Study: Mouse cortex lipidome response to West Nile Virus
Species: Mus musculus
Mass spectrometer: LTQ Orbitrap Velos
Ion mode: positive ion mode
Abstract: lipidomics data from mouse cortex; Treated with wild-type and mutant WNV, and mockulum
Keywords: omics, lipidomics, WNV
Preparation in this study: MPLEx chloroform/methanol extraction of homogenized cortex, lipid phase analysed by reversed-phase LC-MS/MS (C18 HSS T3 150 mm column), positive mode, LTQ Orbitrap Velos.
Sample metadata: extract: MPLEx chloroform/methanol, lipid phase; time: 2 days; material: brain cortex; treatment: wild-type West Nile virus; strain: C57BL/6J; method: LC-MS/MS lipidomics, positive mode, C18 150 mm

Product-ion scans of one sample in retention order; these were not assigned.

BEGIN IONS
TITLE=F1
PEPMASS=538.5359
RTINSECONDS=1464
104.1066 21
136.9854 4
149.0441 9
179.8020 3
181.1506 3
184.0728 100
215.9559 4
247.2320 4
262.8065 3
271.9824 13
281.0492 7
282.2737 4
283.0481 13
283.2617 17
299.0609 8
300.0610 5
301.0589 14
322.9117 5
326.0173 3
346.9740 5
372.9812 3
384.8871 3
392.6819 3
417.0355 12
419.8508 7
447.9595 3
449.2972 3
468.9881 3
478.8645 9
520.3724 5
520.8771 3
END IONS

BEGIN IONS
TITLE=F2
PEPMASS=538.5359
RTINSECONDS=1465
131.0499 14
143.9471 3
159.0665 19
183.9440 22
199.1932 6
213.7797 5
215.9166 13
247.1736 20
272.0320 65
278.1691 12
338.2072 8
365.1794 11
396.2754 22
398.8703 29
455.1205 6
458.0098 32
480.7696 45
483.2662 100
511.0296 8
520.2999 63
521.5226 97
END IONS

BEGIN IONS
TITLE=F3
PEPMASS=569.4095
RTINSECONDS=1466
151.8459 16
171.1424 26
229.0772 36
269.8726 35
283.3466 32
306.1060 60
310.1284 7
323.2049 45
372.1194 24
395.3236 32
410.4593 19
436.4782 36
451.2574 12
471.3590 21
472.4555 37
480.5087 21
484.2083 37
487.4560 39
488.3046 16
496.3643 31
517.2881 30
525.3416 51
526.0190 69
528.1604 20
550.4440 41
551.6301 100
552.5801 29
562.1594 12
567.3694 12
END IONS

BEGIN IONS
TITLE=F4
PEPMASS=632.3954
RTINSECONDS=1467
149.1823 5
152.1147 4
183.9870 10
189.1292 4
191.0565 7
208.9792 6
223.1952 6
267.0953 10
273.2001 3
291.9764 8
293.1494 7
321.1920 5
341.1177 7
347.4096 11
348.1928 8
350.4027 5
420.8746 8
455.4169 6
466.3986 3
469.1212 6
478.3820 7
479.4072 4
491.3541 100
492.5773 14
498.0571 3
531.5010 5
546.3464 6
573.3450 6
589.1805 23
600.3342 5
612.1025 10
613.5349 11
614.5010 9
615.3364 17
617.2652 9
627.8878 6
END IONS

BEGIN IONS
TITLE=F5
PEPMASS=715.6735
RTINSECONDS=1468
97.9129 2
159.0621 2
174.9808 2
184.0728 100
185.0770 9
191.1421 11
295.9070 2
341.3030 6
381.1150 2
391.8185 2
459.2578 2
525.3546 10
574.4083 4
575.3954 8
614.2710 6
623.3284 13
666.3682 5
670.3348 7
673.3569 6
688.4122 4
697.4238 5
698.4075 2
END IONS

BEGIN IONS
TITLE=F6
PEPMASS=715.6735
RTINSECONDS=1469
184.0128 8
185.0321 18
227.0905 8
285.1931 6
344.2032 12
357.2955 7
358.3398 12
375.2003 9
377.3583 9
381.4011 8
403.1680 15
408.6973 11
418.4178 10
448.9975 20
504.4591 10
525.3229 10
530.5123 16
531.5621 11
537.5197 8
574.6418 10
575.5358 18
586.3647 7
591.6944 9
592.7274 8
593.5414 16
600.5511 23
618.3113 7
652.5918 7
658.3499 26
660.4667 12
666.4840 100
673.5582 17
679.3235 8
684.4148 13
696.3259 14
697.5565 25
END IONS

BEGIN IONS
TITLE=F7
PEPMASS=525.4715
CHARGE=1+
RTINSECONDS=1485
184.0899 2
435.4069 100
465.2265 3
467.4037 3
469.1381 7
480.3924 4
493.4715 7
507.4249 15
508.4918 3
END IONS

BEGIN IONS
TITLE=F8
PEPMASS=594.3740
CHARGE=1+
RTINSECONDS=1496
141.9557 3
172.0538 2
340.0554 2
341.2798 72
392.3749 3
440.4041 2
453.2820 5
464.2967 24
482.3134 100
483.1603 1
575.3972 2
576.3956 13
577.5180 1
END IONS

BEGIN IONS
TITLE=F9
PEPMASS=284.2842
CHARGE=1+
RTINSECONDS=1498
110.1428 1
113.1421 1
129.1001 2
136.1330 2
137.1769 2
138.1469 1
143.1078 2
151.0992 2
152.1473 2
153.1395 1
157.1177 1
164.1512 2
165.1658 1
166.1578 1
169.1331 1
178.1028 1
185.1670 2
186.1955 1
192.1773 1
193.1763 1
199.1716 2
213.1782 2
214.2585 3
227.2255 2
228.1757 2
242.2136 1
247.2545 4
248.2738 13
249.1917 60
266.2191 20
267.2524 100
268.1106 1
END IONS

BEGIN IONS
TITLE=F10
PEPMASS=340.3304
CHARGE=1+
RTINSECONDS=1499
110.9931 16
124.1103 10
147.0945 21
152.1759 32
158.0993 18
171.9936 15
186.1835 22
199.1607 9
239.0458 6
241.1824 12
242.2846 56
250.1437 15
269.2780 17
280.2753 18
283.1879 23
288.2511 17
294.3624 24
296.2556 12
304.3663 15
312.3896 100
322.2209 53
323.8572 26
324.8460 15
END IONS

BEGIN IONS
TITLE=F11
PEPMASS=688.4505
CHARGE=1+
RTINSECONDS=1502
166.0587 1
183.9888 100
422.2451 2
433.0952 1
503.5117 1
505.4242 3
506.4469 1
547.4358 3
565.3494 2
594.6439 1
627.2027 2
628.5436 2
645.4260 4
656.4727 2
669.8923 2
670.5508 2
END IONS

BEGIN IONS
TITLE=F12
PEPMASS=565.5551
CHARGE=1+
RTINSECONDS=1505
247.1940 1
248.2356 3
265.2870 2
266.1840 3
282.2528 54
283.2618 100
284.2487 53
392.2881 3
393.3740 4
424.2893 2
425.3897 3
492.8434 1
505.2672 2
520.3637 3
529.3589 1
547.5506 6
548.4107 4
556.8632 1
END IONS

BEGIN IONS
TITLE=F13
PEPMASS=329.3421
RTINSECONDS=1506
98.9840 100
120.1372 3
148.8081 3
174.9916 7
176.9885 5
183.0609 4
184.2059 4
187.1117 7
189.0089 3
209.0940 5
222.8559 4
238.1733 3
246.3059 3
255.1198 9
257.7816 3
262.7942 3
268.2640 7
END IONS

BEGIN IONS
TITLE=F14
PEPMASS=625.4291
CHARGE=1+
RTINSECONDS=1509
148.9619 5
159.8536 5
175.9748 5
219.1743 16
268.1776 5
309.3257 5
316.2240 16
318.2389 14
330.2054 6
330.2414 8
343.1683 5
350.9049 5
481.4329 5
484.4098 9
518.4211 5
524.9813 5
527.3702 17
578.4750 41
593.4640 100
605.6086 5
END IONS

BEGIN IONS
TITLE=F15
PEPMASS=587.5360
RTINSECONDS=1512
197.1121 9
223.1302 9
303.0294 10
306.2164 12
311.1875 10
318.1075 9
325.2186 15
392.4214 29
393.1645 9
398.2660 12
399.3055 8
402.2534 12
428.9095 8
439.2818 9
443.3735 12
446.2872 13
447.4876 15
455.3903 11
457.3468 22
483.2221 11
485.3398 9
488.5234 11
489.3462 55
490.4258 13
499.3946 28
501.8918 23
527.4587 10
529.4112 12
531.3612 37
539.3738 9
544.3671 50
545.3630 27
557.3597 14
569.5190 100
570.4835 95
578.5092 28
END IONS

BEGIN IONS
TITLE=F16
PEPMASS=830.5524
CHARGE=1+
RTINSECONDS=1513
184.0209 27
313.3080 2
478.4299 3
496.3234 3
611.5204 2
629.5090 3
644.5299 3
645.5056 1
672.4575 13
673.5452 3
689.6044 2
743.2430 1
771.5847 1
776.6525 1
794.5734 38
795.5388 1
812.5613 100
813.4094 3
END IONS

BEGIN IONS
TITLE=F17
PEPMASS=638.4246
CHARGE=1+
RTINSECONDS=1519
106.8678 2
128.9539 3
148.8264 2
184.0740 3
194.0208 13
218.1172 8
249.1112 2
256.0719 7
274.9084 3
298.0833 15
316.0945 4
337.0258 5
338.0280 5
341.3033 7
352.7697 2
353.1865 11
354.1061 2
354.1897 10
372.1195 20
386.4657 2
393.0848 12
394.0887 11
398.1360 5
416.2577 3
469.1132 3
470.1172 4
492.2836 2
525.1763 11
526.1808 44
526.2640 3
540.4019 7
558.4138 8
581.2385 14
582.2409 100
582.3282 4
620.3652 3
END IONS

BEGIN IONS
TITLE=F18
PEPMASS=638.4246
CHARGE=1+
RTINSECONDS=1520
218.0666 2
256.2894 1
298.1133 7
315.2139 1
318.2991 1
344.4118 1
354.0512 6
370.2010 2
372.0244 19
398.2760 2
447.5203 1
458.5179 1
508.3676 1
513.1921 2
514.2962 3
526.2079 2
540.5712 7
553.0481 2
558.3900 6
580.5948 3
581.3033 14
582.2986 100
595.0145 2
620.4222 6
END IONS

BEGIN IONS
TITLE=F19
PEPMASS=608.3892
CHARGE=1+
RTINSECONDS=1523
95.0856 9
103.0360 5
109.0643 6
126.1117 5
128.9538 7
154.0851 7
162.1440 5
167.9792 24
184.0727 100
186.1124 22
217.1067 8
271.1929 5
301.9497 5
340.0090 5
341.3029 48
411.0790 6
449.3667 6
462.7592 6
501.5520 5
565.2873 10
594.1306 5
END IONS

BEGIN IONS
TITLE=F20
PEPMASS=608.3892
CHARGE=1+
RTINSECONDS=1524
184.0202 35
251.2263 33
268.2693 26
310.0661 33
330.3290 40
339.9791 31
342.1963 39
370.2682 56
454.2761 38
467.4592 100
470.3999 33
481.1800 46
523.0568 91
528.4812 53
537.0775 38
552.2140 68
553.4762 17
563.7865 13
565.0301 21
579.2053 34
590.3065 30
END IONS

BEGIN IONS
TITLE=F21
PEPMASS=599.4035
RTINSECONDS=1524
108.0683 6
133.8837 8
219.1737 100
220.1770 83
221.1802 35
235.8136 6
305.0314 6
313.2738 7
344.1997 19
387.6732 7
449.1641 7
549.7881 6
END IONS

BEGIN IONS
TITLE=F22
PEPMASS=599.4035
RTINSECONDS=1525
218.1983 21
233.2661 12
269.2607 33
279.1394 19
281.3449 27
301.1749 15
311.2276 49
320.2783 39
323.2788 20
339.0945 43
341.3922 17
343.3030 100
344.2541 46
353.0546 11
355.2849 11
359.2730 10
362.2397 14
377.2890 29
451.2569 37
469.4940 10
500.8481 12
502.0672 34
510.4734 33
511.5265 16
514.2031 18
519.6595 36
537.2005 40
540.8842 28
543.4752 36
552.7250 15
553.6235 24
557.3210 12
563.5388 31
581.5284 49
594.2136 25
597.5074 16
END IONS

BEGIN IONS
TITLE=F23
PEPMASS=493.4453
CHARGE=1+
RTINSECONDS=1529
141.0783 4
165.0037 2
169.0644 2
193.1127 2
271.2300 1
281.0393 1
308.1731 2
341.3695 2
346.2834 1
361.2270 2
367.2440 2
376.8412 1
379.2486 3
381.2676 1
391.3215 1
395.4082 2
405.1986 1
412.3664 1
421.4698 8
433.2686 6
435.3701 100
435.9705 4
437.1799 2
447.7091 5
448.4600 5
451.4135 1
457.4646 2
459.1556 2
463.2476 2
475.3030 19
476.4968 3
484.4273 3
485.2641 2
END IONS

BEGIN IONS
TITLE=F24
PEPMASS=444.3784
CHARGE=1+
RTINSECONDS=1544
121.1031 4
157.1038 6
165.0314 5
219.0187 6
226.0326 8
264.9610 6
271.0470 6
274.2412 5
277.2473 3
285.1263 5
298.2116 4
301.2447 12
302.3744 6
309.1921 17
326.2263 8
332.2883 9
334.1657 8
341.2822 3
359.1551 10
360.2321 12
366.3014 6
370.3645 3
380.7118 9
381.4053 32
384.2096 4
385.1227 5
387.2230 5
398.3548 5
399.2611 100
400.1471 9
403.3115 6
406.4062 4
426.4528 49
427.3582 17
435.2997 8
435.9719 8
END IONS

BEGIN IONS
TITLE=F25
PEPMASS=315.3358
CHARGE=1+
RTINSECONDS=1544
95.0851 47
109.0992 63
109.8848 43
126.1252 45
138.8757 42
154.9057 46
157.9229 45
184.0149 48
187.1099 100
248.8794 41
256.7518 46
257.8890 71
265.2353 57
266.1857 62
297.3334 62
END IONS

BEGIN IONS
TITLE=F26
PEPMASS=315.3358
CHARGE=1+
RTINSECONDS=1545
83.0544 5
105.0392 4
107.0175 4
117.1459 5
129.0752 8
154.1128 4
186.9898 18
189.1397 5
195.9648 7
202.1835 3
203.0558 9
204.9720 2
213.1651 8
217.2778 3
229.1432 6
231.0811 4
241.1642 14
245.2232 7
255.2137 4
259.2591 6
267.1172 3
269.3116 29
273.2311 18
281.0817 6
283.3390 2
297.3090 100
298.2263 19
END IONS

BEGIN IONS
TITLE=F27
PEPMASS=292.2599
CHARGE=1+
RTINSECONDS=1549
109.1089 2
123.1001 3
134.0688 2
149.1581 4
154.0784 2
170.1910 3
180.2305 13
188.0269 4
191.1485 7
192.1176 8
194.1490 8
204.0376 4
207.0618 4
208.0208 10
209.1824 7
210.0807 10
215.2169 12
222.0609 9
231.1321 2
234.1757 21
236.1985 3
238.2455 2
239.1607 3
246.1323 10
247.2454 12
249.9555 10
257.2390 21
259.2655 6
264.2828 7
274.2967 100
275.2023 91
END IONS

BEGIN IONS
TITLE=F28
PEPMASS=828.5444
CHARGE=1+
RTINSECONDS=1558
183.9905 28
221.0808 1
313.3511 4
496.4750 3
498.3354 1
516.1963 2
571.2585 1
572.2461 1
606.7892 2
607.4930 1
632.3965 3
643.5059 2
644.5737 2
651.5352 1
660.4799 1
664.7340 1
669.6198 4
687.5771 6
690.4755 4
705.5576 3
727.1318 2
730.5377 3
741.3910 16
767.4666 2
769.4635 8
772.4100 2
784.4132 2
785.4847 3
786.4587 1
792.4934 15
796.6005 4
810.5229 100
811.5259 8
END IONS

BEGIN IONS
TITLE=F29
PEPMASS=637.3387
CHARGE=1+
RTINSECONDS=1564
165.0308 15
229.0980 3
239.0825 3
241.0618 8
297.1244 13
353.1869 100
393.0847 1
469.1544 2
525.2183 26
581.2797 94
637.3412 85
END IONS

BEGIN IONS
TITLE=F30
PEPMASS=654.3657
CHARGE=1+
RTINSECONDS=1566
171.1661 5
184.8592 12
230.1769 14
241.2428 20
269.8747 13
271.0063 10
281.0854 15
296.2322 4
313.9771 28
316.1847 8
330.1787 10
340.2704 26
368.0585 7
380.3412 18
398.2132 9
443.2719 13
449.6880 12
496.5282 23
512.5530 17
513.3149 16
531.2337 19
539.4907 6
556.4570 16
567.2997 27
569.7493 8
593.3803 100
594.3520 16
595.4512 12
598.2202 20
599.3387 4
605.0145 12
610.6837 19
611.4451 28
622.5078 13
635.6940 18
637.4476 10
END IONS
